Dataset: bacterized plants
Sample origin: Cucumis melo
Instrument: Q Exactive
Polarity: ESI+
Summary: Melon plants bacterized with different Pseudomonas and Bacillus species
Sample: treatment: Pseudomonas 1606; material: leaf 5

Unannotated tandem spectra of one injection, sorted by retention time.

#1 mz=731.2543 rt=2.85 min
483.1779 7
484.1842 12
498.2010 14
514.1945 19
516.2113 8
528.1730 13
542.1899 100
548.1658 8
574.2158 75
699.2664 7

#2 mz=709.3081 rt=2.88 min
138.0911 5
166.0864 8
204.0657 7
339.1339 15
355.1293 8
367.1290 15
387.1140 5
399.1555 6
520.2095 21
552.2347 100

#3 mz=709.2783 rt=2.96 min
166.0863 8
172.0393 10
204.0656 70
325.1181 12
339.1340 31
355.1290 21
367.1290 49
488.1816 14
520.2080 100
552.2340 30

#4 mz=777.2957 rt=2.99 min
298.0681 11
314.0627 13
329.0855 11
497.1550 26
512.1793 73
556.1699 50
588.1964 100
606.2108 7
620.2216 8
777.2943 49

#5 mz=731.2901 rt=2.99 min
351.1318 11
483.1765 10
484.1836 10
498.2012 18
514.1951 22
516.2106 71
542.1898 100
574.2159 40
699.2639 31
731.2893 35

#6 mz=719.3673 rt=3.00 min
76.8989 2
79.0864 2
351.1422 13
631.3121 11
719.3631 100

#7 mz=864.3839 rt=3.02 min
93.9186 3
272.7626 3
351.1419 17
391.7148 3
641.7294 3
683.3384 14
685.3566 100
864.3846 21

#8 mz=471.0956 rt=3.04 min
85.0286 1
98.9842 100
174.9922 39
233.0340 2
251.0001 21
309.0417 7

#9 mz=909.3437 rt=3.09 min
138.0913 10
166.0863 19
172.0393 9
190.0500 7
204.0656 100
215.1064 7
297.1233 7
325.1183 33
343.1304 8
357.1439 17

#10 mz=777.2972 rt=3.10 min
298.0684 9
338.0635 9
512.1798 17
515.1658 12
530.1902 100
556.1680 37
562.2150 24
588.1955 25
713.2390 15
745.2661 34

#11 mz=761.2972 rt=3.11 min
207.0655 10
287.3442 7
496.1843 21
514.1964 12
540.1747 100
572.2007 36
604.2261 33
683.2031 7
715.2274 8
729.2701 23

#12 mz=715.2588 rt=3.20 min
111.0804 8
179.0549 10
273.0978 9
304.0538 7
429.1641 20
482.3005 7
500.3072 25
527.1641 47
683.2406 10
715.2571 100

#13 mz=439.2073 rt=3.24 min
229.0973 22
245.0915 22
257.0923 22
271.1078 100
287.1031 43
299.1025 34
300.1105 19
317.1136 26
318.1214 19
335.1241 31

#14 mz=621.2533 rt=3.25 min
149.0235 6
293.0912 7
311.1043 6
404.1628 8
406.1747 10
446.1709 29
448.1857 56
461.5473 6
464.1820 100
585.2348 9

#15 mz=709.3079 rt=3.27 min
152.0706 20
166.0864 7
182.0814 20
194.0813 100
204.0657 33
212.0919 97
301.1180 13
309.1238 5
319.1294 8
333.1446 10

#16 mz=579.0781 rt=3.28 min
179.0079 11
196.9739 13
255.0160 28
272.9817 23
285.0934 9
303.1040 16
459.0803 13
503.0700 9
535.0874 52
579.0776 100

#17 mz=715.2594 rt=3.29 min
139.0003 6
179.0558 8
188.8469 6
272.0885 9
273.0978 9
299.0763 10
429.1642 22
482.2968 26
527.1647 34
715.2559 100

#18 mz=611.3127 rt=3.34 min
113.0711 24
173.0957 9
215.1072 14
289.0538 13
345.2416 15
507.2906 7
549.3075 15
567.3123 35
593.2966 32
611.3040 100

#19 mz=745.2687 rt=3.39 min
302.0995 17
314.0637 23
327.0959 4
329.0872 26
542.1559 18
557.1716 3
574.1798 100
588.1946 31
589.2029 16
745.2672 38

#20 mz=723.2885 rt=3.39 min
136.0761 6
280.1183 6
287.1022 13
301.1191 4
305.1127 11
306.0969 11
381.1104 5
502.1610 6
534.1875 26
566.2140 100

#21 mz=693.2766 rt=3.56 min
172.0394 18
204.0657 100
230.1048 9
271.1071 8
272.1157 11
287.1026 13
300.1104 24
309.1235 8
318.1211 32
341.1500 9

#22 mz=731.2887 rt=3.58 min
179.0548 12
317.0902 9
339.0931 10
344.1017 6
361.0802 100
393.1055 24
458.9808 6
484.4302 7
699.2531 9
731.2896 49

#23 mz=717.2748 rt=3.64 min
156.8603 6
179.0551 50
272.0888 8
273.0968 11
300.0827 20
379.0907 40
411.1165 7
429.1639 96
566.1761 35
717.2737 100

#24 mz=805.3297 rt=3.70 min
213.0438 23
215.0598 22
219.0178 100
237.0280 96
341.0910 34
415.1796 25
699.3079 34
717.3169 62
745.3143 69
759.3263 90

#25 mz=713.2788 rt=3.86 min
329.0897 63
466.1728 64
481.1964 24
510.1621 13
524.1812 14
525.1863 98
542.1881 55
556.2055 25
557.2134 100
713.2778 26

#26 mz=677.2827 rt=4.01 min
218.0815 74
236.0913 22
243.1130 13
250.1075 100
271.1082 35
289.1182 74
339.1353 30
357.1447 20
488.1831 21
520.2097 24

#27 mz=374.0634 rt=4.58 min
98.9842 100
100.9887 1
116.9947 1
174.9922 24
176.9891 12
251.0003 6
252.9974 12
329.0056 7

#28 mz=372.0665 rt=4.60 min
98.9842 100
174.9922 36
251.0001 19
327.0080 7

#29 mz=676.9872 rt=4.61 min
107.9609 6
268.0103 6
272.9830 12
274.9791 11
348.9904 100
350.9878 91
467.5558 8
544.8749 6
554.1034 6
605.9537 7

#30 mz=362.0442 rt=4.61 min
98.9842 100
144.9385 1
149.9022 2
174.9918 9
176.9896 22
252.9978 12
254.9943 7
331.0035 9
356.7405 2
